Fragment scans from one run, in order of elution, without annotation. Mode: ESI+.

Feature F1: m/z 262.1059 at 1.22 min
91.0276,95
98.9500,14
107.0240,22
110.0465,17
118.0418,21
120.0573,35
130.0430,65
132.0580,25
136.0535,22
142.0431,13
144.0594,26
146.0388,92
147.0710,20
157.0549,33
158.0395,25
159.0724,27
170.0408,46
175.0680,100
188.0531,88
197.1113,16
203.0645,44
245.0786,13

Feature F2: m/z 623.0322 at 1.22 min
269.9246,5
287.9371,5
289.9331,7
290.9156,4
291.9284,4
311.9374,4
331.9440,13
333.9407,4
351.9522,8
353.9474,5
393.9632,25
413.9709,15
415.9670,13
455.9828,21
457.9787,6
475.9903,23
477.9854,38
478.9806,4
540.0037,100
541.0056,11
558.0142,32
623.0304,98

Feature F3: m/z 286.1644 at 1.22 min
70.0358,100
71.0393,5
84.0169,8
84.0530,27
86.0693,31
110.0469,30
112.0626,9
115.0640,6
120.0568,19
122.0479,6
125.0477,5
127.0638,11
129.0802,24
130.0655,6
134.0366,5
136.0544,10
141.0809,8
143.0968,6
155.0610,7
175.1014,6
183.1298,40
189.1063,9

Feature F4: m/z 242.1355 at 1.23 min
70.0362,7
84.0168,100
84.0526,10
86.0691,91
91.0273,7
98.9503,5
103.0291,5
110.0467,7
113.0834,10
120.0571,8
129.0433,16
130.0426,6
130.9795,4
134.0738,6
137.0493,7
141.0806,11
152.0846,9
153.0828,4
169.1147,19
197.1110,65
198.1149,5
225.1070,7

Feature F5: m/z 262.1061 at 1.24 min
91.0276,91
98.9498,16
107.0243,60
110.0463,15
118.0412,29
120.0570,31
130.0424,66
132.0582,30
136.0533,38
144.0592,34
146.0387,100
147.0713,22
154.0524,24
157.0553,28
158.0399,17
159.0714,28
170.0410,48
175.0675,76
188.0530,85
197.1102,17
203.0649,44
245.0773,13

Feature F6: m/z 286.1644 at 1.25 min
70.0359,100
84.0529,21
86.0690,34
110.0467,35
112.0605,5
115.0615,6
116.0464,6
120.0562,18
127.0627,12
129.0796,20
130.0416,7
130.9793,5
134.0392,6
136.0543,11
141.0817,6
143.0961,5
155.0624,6
169.1141,6
183.0388,5
183.1314,53
189.1053,7
211.0987,5

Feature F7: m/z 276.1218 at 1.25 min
84.0169,13
84.0533,5
91.0278,5
98.9495,5
103.0283,6
110.0463,6
118.0418,8
120.0570,100
121.0602,6
129.0806,5
130.0423,7
132.0583,6
144.0594,10
146.0387,26
156.0605,11
159.0710,8
170.0409,5
184.0573,17
186.0733,14
188.0523,38
202.0682,5
231.0974,11

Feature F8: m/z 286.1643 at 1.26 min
70.0360,100
84.0173,5
84.0530,20
86.0691,37
91.0278,5
110.0470,30
112.0632,6
114.0664,5
115.0624,6
120.0575,13
127.0637,11
129.0800,20
130.0427,5
130.0643,5
136.0531,14
143.0970,5
152.0510,5
167.0721,5
183.0403,6
183.1312,49
189.1069,6
211.1268,5

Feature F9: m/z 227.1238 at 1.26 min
68.0201,16
70.0358,10
72.0150,19
84.0166,12
85.0126,11
86.0332,100
86.0691,12
113.0834,25
114.0302,8
114.0674,49
120.0568,9
136.0900,33
141.0809,28
153.1171,11
154.1017,13
170.0495,37
182.0997,17
183.0733,19
199.1272,27
210.0589,9
210.0965,8
227.1240,92

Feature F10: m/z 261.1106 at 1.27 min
70.0360,18
91.0277,46
107.0243,100
110.0465,12
113.0469,14
118.0416,16
119.0260,12
120.0569,26
130.0426,26
136.0537,67
142.0432,10
144.0589,14
146.0389,42
154.0531,33
155.0609,25
157.0563,10
159.0713,11
170.0411,36
175.0679,29
188.0532,33
197.1111,11
203.0649,14

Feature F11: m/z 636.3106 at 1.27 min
84.0531,8
110.0468,80
129.0796,68
171.0573,11
181.0890,10
189.0691,11
201.1069,18
209.0874,18
260.0946,12
355.1635,24
391.2014,70
392.2051,15
406.2047,17
419.1979,100
420.2007,27
462.2410,15
485.2675,11
490.2368,33
491.2415,10
573.2704,8
634.3214,18
636.3099,92

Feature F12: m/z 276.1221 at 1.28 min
70.0361,4
84.0169,13
84.0534,5
91.0273,4
103.0289,6
110.0463,5
118.0412,8
120.0571,100
121.0610,8
129.0793,6
130.0435,5
132.0576,4
144.0592,10
146.0391,37
156.0601,9
159.0723,11
170.0409,6
184.0579,14
186.0738,13
188.0528,48
202.0695,5
231.0976,13

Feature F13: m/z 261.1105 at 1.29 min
70.0359,15
91.0279,30
107.0241,100
110.0464,7
113.0466,15
118.0410,9
119.0255,10
120.0571,18
130.0421,14
136.0536,55
144.0593,7
146.0388,19
147.0229,8
154.0535,31
155.0608,24
157.0558,8
170.0408,20
175.0673,17
188.0523,18
188.0894,7
197.1115,10
203.0648,7

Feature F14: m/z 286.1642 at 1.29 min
70.0359,100
71.0404,5
84.0533,19
86.0690,35
110.0468,26
112.0633,6
115.0624,5
120.0570,11
122.0471,4
127.0638,10
129.0803,17
130.0420,7
130.0643,5
134.0376,6
136.0540,8
139.0645,5
143.0970,6
152.0531,6
155.0616,5
183.0392,5
183.1306,50
189.1056,10

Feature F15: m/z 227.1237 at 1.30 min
68.0197,17
72.0154,13
84.0167,10
84.0534,12
86.0327,100
86.0690,17
113.0835,16
114.0672,47
120.0564,7
136.0901,30
141.0807,21
143.0602,10
148.9922,7
153.1171,8
154.1014,11
170.0491,35
182.0999,16
183.0735,18
199.1264,24
209.1117,8
210.0582,9
227.1232,77

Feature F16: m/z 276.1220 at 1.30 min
84.0170,16
84.0536,4
103.0289,6
110.0469,4
118.0415,7
120.0573,100
121.0600,7
130.0421,4
132.0581,5
144.0594,10
146.0389,33
156.0605,10
159.0715,9
168.0622,4
170.0417,7
184.0575,10
185.0605,3
186.0736,11
188.0526,44
189.0557,5
202.0685,3
231.0979,12

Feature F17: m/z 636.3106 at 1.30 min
84.0536,12
86.0690,9
110.0467,81
129.0794,98
171.0571,13
189.0685,13
201.1061,20
209.0871,23
244.1148,10
260.0939,17
278.1043,9
355.1642,25
391.2021,72
392.2036,17
406.2059,20
419.1974,90
420.1996,28
462.2412,15
485.2668,12
490.2356,32
634.3202,26
636.3099,100

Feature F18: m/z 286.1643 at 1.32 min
70.0360,100
84.0173,8
84.0537,24
86.0695,37
91.0282,6
110.0471,26
115.0623,10
120.0569,15
127.0642,9
129.0794,18
134.0381,13
136.0536,12
143.0968,9
146.0392,6
148.9906,6
152.0504,11
156.0571,6
183.0392,5
183.1307,53
189.1055,10
211.1047,5
261.1077,5

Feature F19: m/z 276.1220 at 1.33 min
70.0363,3
84.0169,14
84.0536,5
103.0285,6
110.0462,6
118.0411,7
120.0571,100
121.0604,7
129.0791,3
130.0425,5
132.0578,5
144.0596,8
146.0390,28
156.0598,7
159.0715,8
168.0624,3
170.0411,6
184.0577,12
186.0731,12
188.0525,36
202.0693,4
231.0976,15

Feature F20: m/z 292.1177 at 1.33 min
70.0362,4
84.0536,7
86.0696,3
110.0472,6
118.0414,11
120.0575,8
129.0793,6
130.0421,11
132.0584,14
136.0540,4
142.0431,4
144.0591,17
146.0389,73
147.0422,5
156.0563,3
158.0399,4
158.0631,4
159.0715,22
170.0414,11
188.0528,100
189.0561,10
205.0802,4

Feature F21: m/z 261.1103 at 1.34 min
70.0361,14
84.0530,4
91.0277,14
98.0337,6
98.9494,5
107.0242,100
108.0275,5
113.0468,14
119.0251,11
120.0568,14
130.0422,5
136.0536,57
137.0547,4
147.0229,7
153.0452,5
154.0530,35
155.0606,22
170.0414,9
188.0894,8
197.1110,6
233.1143,4
261.1101,7

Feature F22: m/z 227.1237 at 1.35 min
68.0197,14
72.0152,18
84.0536,8
85.0124,6
86.0330,100
86.0694,12
110.0452,6
113.0816,7
114.0674,50
126.0317,6
135.0005,6
136.0901,22
141.0804,14
143.0598,11
153.1180,8
154.1025,17
170.0499,20
182.0992,15
183.0724,19
199.1259,16
210.0955,11
227.1239,85

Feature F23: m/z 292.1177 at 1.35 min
70.0363,4
84.0533,7
91.0277,3
110.0468,7
118.0412,9
120.0573,7
129.0791,6
130.0422,11
132.0584,10
136.0538,3
142.0439,3
143.0518,3
144.0591,22
146.0389,68
147.0424,6
158.0396,3
159.0719,19
170.0408,12
183.0729,3
188.0529,100
189.0562,9
205.0803,4

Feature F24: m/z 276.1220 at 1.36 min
84.0171,11
84.0534,4
91.0284,4
103.0290,7
110.0463,5
118.0414,4
120.0572,100
121.0610,5
129.0797,5
130.0439,5
132.0580,3
144.0588,7
146.0386,24
156.0598,9
159.0704,7
168.0608,3
170.0405,4
184.0575,12
186.0732,12
188.0526,25
202.0695,5
231.0980,14

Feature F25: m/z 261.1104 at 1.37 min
70.0360,11
84.0536,4
91.0278,14
98.0342,7
98.9494,5
107.0243,100
108.0275,6
113.0467,15
114.0310,4
119.0255,14
120.0573,12
136.0535,62
137.0549,4
147.0231,7
153.0455,6
154.0530,34
155.0609,24
170.0443,10
188.0895,9
197.1102,8
233.1133,5
261.1100,7

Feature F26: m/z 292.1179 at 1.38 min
70.0364,5
84.0165,4
84.0532,10
86.0695,3
110.0468,6
115.0274,3
118.0417,11
120.0574,9
129.0797,9
130.0424,11
132.0582,14
136.0555,3
144.0592,17
146.0389,64
147.0440,7
158.0405,5
159.0718,19
170.0411,14
183.0741,3
188.0527,100
189.0563,9
205.0810,5

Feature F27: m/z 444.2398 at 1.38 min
70.0357,30
84.0533,9
86.0689,18
115.0629,9
120.0572,8
127.0641,12
129.0796,24
130.0272,16
143.0592,9
144.0595,29
147.0554,59
155.0612,19
171.0570,9
173.1095,32
183.1310,34
211.1275,8
217.0815,9
227.0880,19
244.1154,100
245.1165,14
256.1159,8
286.1634,9

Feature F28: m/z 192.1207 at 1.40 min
77.0098,3
79.0263,13
91.0272,4
95.0230,2
98.9494,3
103.0287,23
104.0325,1
105.0197,1
105.0447,100
106.0484,3
110.0474,1
148.9904,1
162.0350,2

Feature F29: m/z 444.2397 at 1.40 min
70.0359,32
84.0528,10
86.0692,19
115.0632,13
127.0636,16
129.0796,30
130.0269,24
143.0598,9
143.0967,11
144.0594,31
147.0552,60
155.0611,27
173.1096,33
183.1309,43
211.1287,10
217.0811,12
227.0878,15
244.1150,100
245.1155,11
256.1155,9
261.1096,10
286.1633,12

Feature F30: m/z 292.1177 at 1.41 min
70.0366,8
84.0536,15
86.0696,8
110.0459,13
118.0413,11
120.0572,13
129.0785,10
130.0422,13
132.0584,15
136.0545,5
142.0433,5
144.0592,23
146.0387,60
147.0407,5
156.0571,4
158.0407,7
159.0705,21
170.0410,11
188.0527,100
189.0561,9
201.0855,4
205.0799,4

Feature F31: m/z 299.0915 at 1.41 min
70.0357,5
84.0526,5
86.0691,3
91.0267,2
103.0284,6
110.0471,6
115.0303,5
117.0330,5
120.0577,5
124.0163,100
125.0188,5
129.0805,4
130.0428,27
131.0485,3
132.0589,5
136.0396,33
137.0418,4
158.0405,2
180.0623,2
208.0587,2
211.0465,3
226.0714,8

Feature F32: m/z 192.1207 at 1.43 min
77.0094,3
79.0260,12
91.0274,4
95.0242,1
98.9494,3
103.0289,23
104.0324,1
105.0206,1
105.0447,100
106.0483,5
107.0243,2
116.9622,1
130.9798,1
162.0349,2
192.1214,1

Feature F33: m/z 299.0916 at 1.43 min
70.0359,5
84.0526,6
91.0270,2
103.0291,6
110.0466,7
115.0301,4
117.0331,3
119.0117,3
120.0565,4
124.0162,100
125.0186,4
129.0795,5
130.0427,24
131.0472,3
132.0582,6
136.0397,51
137.0419,5
180.0620,3
188.0522,2
205.0788,2
208.0597,2
226.0698,6

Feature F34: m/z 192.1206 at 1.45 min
77.0103,3
79.0261,13
91.0277,5
95.0222,2
98.9501,3
103.0289,21
105.0190,1
105.0447,100
106.0475,5
107.0236,2
130.9791,1
162.0355,1
192.1195,1

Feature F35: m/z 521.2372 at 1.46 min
70.0359,4
107.0243,4
120.0568,2
129.0797,2
136.0537,16
137.0565,2
147.0231,1
153.0815,1
154.0527,2
155.0611,7
171.0575,2
189.0689,2
197.1120,2
210.1078,1
233.1136,6
238.1037,2
261.1104,100
262.1138,18
263.1159,2
420.2542,1
476.2561,1
495.2895,1

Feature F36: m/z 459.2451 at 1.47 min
70.0356,9
84.0535,9
86.0691,11
115.0627,8
120.0567,6
129.0795,45
132.0798,7
136.0538,20
143.0960,6
155.0615,15
171.0576,11
183.1315,9
186.1046,8
189.0704,7
197.1115,45
240.1197,10
245.0983,13
261.1100,100
262.1135,13
280.0854,20
357.2062,7
373.1673,13

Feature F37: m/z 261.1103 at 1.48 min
70.0359,12
86.0328,4
91.0276,11
96.0185,2
98.0341,12
107.0243,100
108.0278,5
113.0465,16
114.0308,4
119.0255,15
120.0572,14
136.0536,77
137.0555,5
147.0230,7
153.0458,5
154.0532,41
155.0609,25
170.0489,14
188.0889,7
197.1117,3
233.1136,4
261.1100,9

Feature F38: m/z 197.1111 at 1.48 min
70.0361,41
72.0515,8
98.0342,13
98.9498,4
100.0501,13
103.0288,4
105.0450,4
107.0243,6
124.0892,39
126.0563,3
132.9349,3
137.0503,6
141.1165,8
150.9490,4
152.0851,4
153.0456,20
154.0530,100
155.0588,8
169.1144,23
170.1180,3
180.0821,6
197.1115,31

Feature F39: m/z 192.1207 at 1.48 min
77.0098,4
79.0257,14
91.0279,5
95.0213,2
98.9485,2
103.0284,24
104.0327,1
105.0206,2
105.0448,100
106.0487,6
107.0228,2
130.9793,2
148.9916,1
192.1209,1

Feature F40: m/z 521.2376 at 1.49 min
70.0357,3
86.0323,1
107.0240,4
120.0574,3
129.0798,2
136.0536,16
137.0573,2
147.0226,1
154.0529,2
155.0610,8
171.0579,2
188.0530,1
189.0687,2
197.1115,2
210.1078,1
233.1135,5
238.1043,2
261.1103,100
262.1137,18
263.1168,2
476.2575,1
495.2892,2

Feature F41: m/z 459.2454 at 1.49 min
70.0361,5
84.0527,5
86.0690,6
120.0578,4
127.0638,4
129.0793,23
132.0792,4
136.0537,15
155.0612,11
169.1143,3
171.0576,6
183.1314,5
186.1059,4
197.1111,41
198.1148,6
233.1142,4
240.1189,5
245.0993,5
261.1104,100
262.1135,14
280.0855,12
373.1679,8

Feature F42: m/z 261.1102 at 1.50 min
70.0360,12
86.0327,4
91.0275,10
96.0182,2
98.0339,12
107.0242,100
108.0275,5
113.0467,16
114.0308,4
119.0252,13
120.0573,14
136.0536,69
137.0554,4
147.0230,6
153.0457,5
154.0533,38
155.0606,23
170.0489,14
188.0891,7
197.1110,3
233.1133,5
261.1102,8

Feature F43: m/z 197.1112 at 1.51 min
70.0358,42
72.0516,11
84.0531,3
98.0340,11
98.9488,2
100.0500,11
105.0453,3
107.0242,3
112.0023,6
124.0889,45
125.0477,3
126.0555,3
137.0484,7
141.1179,8
150.9462,2
152.0876,4
153.0458,20
154.0529,100
155.0569,7
169.1136,25
180.0832,5
197.1111,29

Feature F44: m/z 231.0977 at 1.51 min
117.0345,3
118.0416,8
130.0428,22
131.0480,2
142.0437,3
143.0514,56
144.0579,12
146.0388,11
154.0445,12
155.0511,3
156.0607,13
157.0681,12
158.0762,100
159.0790,8
167.0535,7
168.0613,37
169.0663,7
170.0763,3
172.0569,3
188.0529,3
196.0584,2
212.0209,3

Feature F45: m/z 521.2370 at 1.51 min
70.0360,3
96.0549,1
107.0244,4
120.0573,2
129.0795,2
136.0537,17
137.0565,1
147.0230,2
153.0825,1
154.0531,1
155.0612,7
171.0570,2
189.0690,1
197.1106,1
210.1080,2
233.1138,6
238.1040,2
261.1104,100
262.1136,18
263.1179,2
420.2548,1
495.2903,1

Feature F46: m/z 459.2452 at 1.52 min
70.0360,4
84.0532,3
86.0694,3
107.0248,2
115.0630,3
120.0572,3
129.0798,14
136.0535,14
155.0607,8
169.1142,3
171.0571,4
183.1317,3
197.1114,41
198.1139,4
233.1137,5
240.1201,3
245.1002,2
261.1102,100
262.1132,14
280.0862,6
335.0832,2
373.1688,6

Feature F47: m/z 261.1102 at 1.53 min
70.0360,11
86.0328,4
91.0274,11
96.0184,2
98.0339,11
107.0243,100
108.0278,6
113.0467,15
114.0306,4
119.0254,13
120.0574,15
136.0537,66
137.0556,5
147.0230,7
153.0453,6
154.0532,37
155.0604,21
170.0488,14
170.0773,3
188.0891,8
233.1131,4
261.1101,7

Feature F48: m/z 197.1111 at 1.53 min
70.0360,42
72.0518,12
98.0339,13
100.0502,11
107.0247,2
110.0355,2
112.0017,5
124.0889,41
125.0468,3
125.0926,3
126.0561,4
127.0637,3
137.0485,7
141.1170,12
152.0872,6
153.0456,20
154.0531,100
155.0569,6
169.1140,26
170.1163,2
180.0837,5
197.1111,31

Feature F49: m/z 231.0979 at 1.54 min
117.0345,3
118.0414,7
130.0426,20
141.0484,2
142.0448,2
143.0514,52
144.0580,12
146.0387,11
154.0446,12
155.0501,3
156.0604,13
157.0682,11
158.0762,100
159.0791,8
167.0535,5
168.0613,34
169.0668,5
172.0573,2
188.0526,4
196.0584,3
212.0211,2
214.0704,2

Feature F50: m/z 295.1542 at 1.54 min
70.0362,2
84.0180,1
84.0532,4
86.0691,2
91.0275,19
92.0305,2
98.9493,1
100.0505,1
107.0243,2
110.0473,3
118.0411,3
119.0255,23
120.0568,3
121.0416,2
124.0152,3
129.0790,4
130.0427,3
136.0530,100
137.0553,6
158.0396,3
201.0848,1

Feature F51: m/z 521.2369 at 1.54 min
70.0358,3
107.0241,4
120.0572,3
129.0792,3
136.0536,16
137.0567,2
147.0230,1
153.0813,1
154.0535,1
155.0611,7
171.0572,2
188.0519,1
189.0692,2
197.1108,1
210.1073,2
233.1138,6
238.1039,2
261.1104,100
262.1138,19
263.1169,2
420.2534,2
495.2902,2

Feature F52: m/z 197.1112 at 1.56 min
70.0360,42
71.0388,2
72.0516,12
98.0339,17
100.0500,10
110.0357,2
112.0022,6
124.0889,42
125.0487,2
125.0926,3
126.0553,4
127.0642,2
137.0493,5
141.1170,11
152.0865,3
153.0453,18
154.0530,100
155.0571,7
169.1137,25
170.1172,3
180.0831,6
197.1112,32

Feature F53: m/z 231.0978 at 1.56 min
117.0342,3
118.0415,7
130.0425,21
131.0487,2
143.0517,55
144.0581,13
146.0390,11
154.0445,14
155.0505,3
156.0608,14
157.0678,11
158.0765,100
159.0797,8
167.0533,7
168.0616,37
169.0668,6
170.0417,2
170.0755,2
172.0576,2
188.0530,3
212.0209,2
214.0703,3

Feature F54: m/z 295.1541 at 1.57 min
84.0534,3
86.0696,3
91.0272,22
92.0313,2
98.9486,2
107.0244,1
110.0462,2
116.9622,1
118.0407,2
119.0255,21
120.0306,1
120.0567,3
121.0418,2
124.0161,1
129.0792,3
130.0416,2
136.0529,100
137.0564,6
158.0406,2
177.0371,1
197.1106,1
201.0839,2

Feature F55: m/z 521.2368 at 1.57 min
70.0360,3
86.0332,1
107.0248,3
120.0575,3
129.0800,2
136.0538,15
137.0565,1
147.0230,2
153.0817,1
154.0534,2
155.0611,7
171.0572,2
183.1313,1
189.0688,1
210.1078,2
233.1138,6
238.1043,3
261.1104,100
262.1137,18
263.1172,2
420.2553,2
495.2883,2

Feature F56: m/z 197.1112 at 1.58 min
70.0359,49
72.0517,15
98.0338,23
100.0501,12
110.0360,2
112.0023,6
124.0887,46
125.0483,2
125.0919,3
126.0192,2
126.0556,5
127.0626,2
137.0492,7
141.1170,13
152.0866,3
153.0451,21
154.0530,100
155.0574,7
169.1146,26
170.1173,3
180.0832,5
197.1111,31

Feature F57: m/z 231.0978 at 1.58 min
117.0343,3
118.0413,7
129.0472,2
130.0424,22
141.0482,3
142.0444,2
143.0515,54
144.0578,12
146.0387,11
154.0447,15
155.0496,2
156.0605,13
157.0678,12
158.0762,100
159.0791,8
167.0532,6
168.0611,39
169.0667,6
170.0764,3
172.0565,2
188.0525,4
214.0698,2

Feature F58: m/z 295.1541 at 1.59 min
70.0356,1
84.0541,2
86.0692,3
91.0276,18
92.0313,2
98.9495,2
107.0245,2
110.0466,2
118.0425,2
119.0251,20
120.0291,2
120.0568,2
121.0415,1
129.0800,2
130.0414,2
130.9794,1
136.0530,100
137.0568,6
158.0399,2
177.0368,2

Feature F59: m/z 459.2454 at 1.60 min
70.0359,3
84.0530,2
86.0688,2
107.0242,3
110.0463,1
120.0573,3
129.0794,8
136.0538,13
155.0611,5
169.1141,3
171.0565,2
183.1303,2
197.1113,36
198.1143,4
233.1131,4
240.1206,2
261.1103,100
262.1136,14
263.1174,2
280.1026,3
373.1682,6
421.1898,2

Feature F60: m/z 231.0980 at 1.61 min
115.0298,2
117.0350,4
118.0413,8
130.0425,22
131.0472,2
142.0443,2
143.0515,56
144.0581,12
146.0387,10
154.0446,14
155.0506,3
156.0603,13
157.0681,12
158.0762,100
159.0793,7
167.0538,6
168.0613,37
169.0666,5
170.0753,2
188.0525,3
196.0582,2
212.0219,2

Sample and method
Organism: Staphylococcus sp.
MS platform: impact HD
Sample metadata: medium: TSB; extract: SPE HLB, 100% MeOH elution; material: culture extract of skin isolate; setting: human skin isolate
Title: Human Skin Microbiome Isolates
Tags: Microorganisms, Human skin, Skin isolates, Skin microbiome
